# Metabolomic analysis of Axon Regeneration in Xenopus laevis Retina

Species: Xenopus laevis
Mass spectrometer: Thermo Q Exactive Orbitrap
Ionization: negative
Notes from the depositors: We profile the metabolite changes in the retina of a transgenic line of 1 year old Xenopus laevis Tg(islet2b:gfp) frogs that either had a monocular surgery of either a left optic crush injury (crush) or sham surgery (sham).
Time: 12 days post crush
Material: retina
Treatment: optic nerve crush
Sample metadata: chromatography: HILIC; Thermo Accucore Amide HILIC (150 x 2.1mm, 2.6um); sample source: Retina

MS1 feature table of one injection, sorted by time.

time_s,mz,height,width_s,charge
250,197.7790,5.2e3,4,-
250,238.8581,5.1e3,9,-
250,188.8607,5.0e3,4,-
250,243.7551,4.7e3,6,-
250,224.8266,4.6e3,3,-
250,195.8367,4.5e3,5,-
250,300.0933,4.4e3,25,-
251,241.7579,8.6e3,6,-
251,368.0841,5.3e3,14,-
251,789.4160,5.0e3,6,-
251,296.9816,5.0e3,8,-
251,131.0352,5.0e3,5,-
251,87.7156,4.6e3,5,-
255,248.9605,1.1e4,5,-
255,195.8030,8.3e3,21,-
255,199.7970,4.8e3,14,-
256,158.8459,6.3e4,5,-
256,159.8443,5.4e4,5,-
256,180.9724,2.3e4,4,-
256,161.8490,1.4e4,4,-
256,92.9268,1.2e4,4,-
256,253.8268,1.1e4,5,-
256,107.9846,1.1e4,5,-
256,94.9239,1.0e4,4,-
256,437.6876,9.9e3,4,-
256,148.9489,9.4e3,5,-
256,195.8195,7.6e3,4,-
256,384.1606,7.6e3,5,-
256,409.1916,7.2e3,5,-
256,208.0589,7.2e3,9,-
256,118.0135,6.4e3,6,-
256,197.7773,5.8e3,4,-
256,157.8622,5.4e3,5,-
256,96.9589,4.6e3,5,-
257,109.9816,4.5e3,6,-
258,160.8381,8.7e3,7,-
261,197.8121,7.2e4,9,-
261,197.8026,7.1e4,10,-
261,441.6814,6.9e4,4,-
261,439.6844,6.0e4,4,-
261,190.9279,5.9e4,4,-
261,84.9499,5.6e4,7,-
261,138.8592,5.4e4,7,-
261,195.8155,5.3e4,12,-
261,250.1116,5.1e4,18,1
261,162.9815,4.8e4,28,-
261,195.8059,4.7e4,4,-
261,189.9310,4.6e4,4,-
261,180.8991,4.6e4,4,-
261,222.0800,4.6e4,10,1
261,180.9725,4.5e4,4,-
261,177.8442,4.3e4,4,-
261,179.8413,4.2e4,4,-
261,443.6785,3.8e4,4,-
261,236.0958,3.8e4,17,1
261,223.8493,3.6e4,4,-
261,148.9490,3.6e4,4,-
261,199.8097,3.5e4,6,-
261,203.8440,3.1e4,4,-
261,186.0014,3.1e4,4,-
261,202.8021,3.1e4,9,-
261,144.9909,3.0e4,8,-
261,68.9944,2.7e4,8,-
261,248.9605,2.7e4,4,-
261,163.8462,2.7e4,4,-
261,161.8491,2.7e4,4,-
261,171.8703,2.6e4,4,-
261,437.6875,2.5e4,4,-
261,568.2684,2.5e4,13,1
261,467.7157,2.4e4,4,-
261,138.9201,2.4e4,5,-
261,253.8269,2.4e4,4,-
261,469.7126,2.3e4,4,-
261,256.8219,2.3e4,4,-
261,258.8191,2.1e4,4,-
261,411.6530,2.1e4,9,-
261,157.8715,2.1e4,5,-
261,156.0558,2.1e4,4,-
261,195.8168,2.0e4,5,-
261,209.0613,2.0e4,10,-
261,328.1281,2.0e4,4,-
261,195.8179,2.0e4,6,-
261,105.0181,1.9e4,5,-
261,140.9171,1.9e4,6,-
261,215.8682,1.8e4,4,-
261,182.8961,1.7e4,4,-
261,445.6757,1.6e4,4,-
261,211.8305,1.6e4,9,-
261,178.9766,1.6e4,14,-
261,172.0834,1.5e4,14,-
261,162.8419,1.5e4,8,-
261,261.8133,1.4e4,4,-
261,471.7098,1.4e4,4,-
261,181.8993,1.3e4,4,-
261,136.9089,1.3e4,4,-
261,217.8653,1.2e4,4,-
261,299.8663,1.1e4,4,-
261,201.1221,1.1e4,4,-
261,231.9316,1.0e4,4,-
261,197.7792,9.9e3,19,-
261,409.6564,9.8e3,4,-
261,225.7954,9.8e3,4,-
261,195.7828,9.1e3,10,-
261,197.7971,9.1e3,6,-
261,172.0935,9.1e3,7,-
261,231.0709,9.0e3,9,-
261,181.8383,8.7e3,5,-
261,112.9822,8.1e3,12,-
261,112.9866,8.0e3,8,-
261,135.9119,7.3e3,10,-
261,211.0583,6.9e3,4,-
261,186.0183,6.5e3,5,-
261,260.8161,6.5e3,16,-
261,395.1758,6.1e3,10,-
261,172.9406,6.0e3,10,-
261,424.2108,5.6e3,10,-
261,81.9769,5.5e3,17,-
263,208.0694,5.5e3,19,-
266,195.8151,3.3e4,8,-
266,102.9557,2.2e4,7,-
266,92.9268,1.7e4,7,-
266,423.2074,1.6e4,10,-
266,94.9239,1.3e4,7,-
266,104.9527,1.1e4,9,-
266,197.7331,8.5e3,12,-
266,94.9893,5.9e3,7,-
266,422.2303,5.7e3,9,-
266,197.8351,5.4e3,26,-
267,224.0771,1.2e4,10,-
267,594.3223,6.7e3,12,-
268,157.8717,1.5e4,6,-
268,197.7996,1.5e4,10,-
268,157.8622,1.3e4,5,-
268,136.9088,9.5e3,5,-
268,153.9913,9.1e3,10,-
268,197.8819,7.6e3,4,-
268,789.4260,5.1e3,8,-
268,195.8267,4.5e3,8,-
269,160.8427,4.7e4,7,-
271,166.8329,2.3e4,5,-
272,180.9724,3.4e4,3,-
272,199.7963,5.9e3,6,-
273,84.9499,6.6e4,7,-
273,190.9280,6.6e4,4,-
273,180.8991,6.3e4,4,-
273,138.8592,6.2e4,5,-
273,172.8672,5.3e4,4,-
273,187.8605,5.0e4,4,-
273,189.9311,4.9e4,4,-
273,125.8992,4.5e4,4,-
273,223.8493,4.3e4,4,-
273,177.8442,4.0e4,4,-
273,199.7996,3.9e4,4,-
273,499.7236,3.8e4,5,-
273,179.9022,3.6e4,4,-
273,174.9554,3.3e4,5,-
273,158.9778,3.1e4,4,-
273,169.8733,3.1e4,5,-
273,179.8413,3.1e4,5,-
273,189.8575,3.0e4,5,-
273,163.8462,2.9e4,4,-
273,161.8491,2.9e4,4,-
273,203.8440,2.9e4,4,-
273,144.9909,2.9e4,9,-
273,497.7265,2.8e4,6,-
273,171.8703,2.8e4,4,-
273,221.8003,2.7e4,5,-
273,125.8981,2.6e4,6,-
273,128.9586,2.5e4,5,-
273,174.0452,2.3e4,4,-
273,248.9606,2.2e4,4,-
273,157.8717,2.2e4,6,-
273,501.7206,2.0e4,6,-
273,265.8512,2.0e4,4,-
273,126.8800,1.9e4,4,-
273,107.9927,1.9e4,14,-
273,172.0835,1.8e4,9,-
273,258.8193,1.8e4,4,-
273,135.9700,1.8e4,9,-
273,165.8357,1.7e4,4,-
273,307.9609,1.6e4,5,-
273,495.7296,1.6e4,5,-
273,102.9557,1.6e4,5,-
273,256.8220,1.6e4,4,-
273,184.0741,1.6e4,4,-
273,176.0422,1.5e4,4,-
273,157.8623,1.5e4,4,-
273,92.9268,1.5e4,5,-
273,211.8305,1.4e4,4,-
273,253.8269,1.4e4,4,-
273,182.8961,1.4e4,5,-
273,246.1249,1.4e4,4,-
273,105.9593,1.3e4,6,-
273,194.1030,1.3e4,5,-
273,316.9482,1.3e4,7,-
273,127.8963,1.3e4,4,-
273,172.0914,1.3e4,5,-
273,215.8682,1.3e4,4,-
273,146.9378,1.2e4,5,-
273,218.8169,1.2e4,4,-
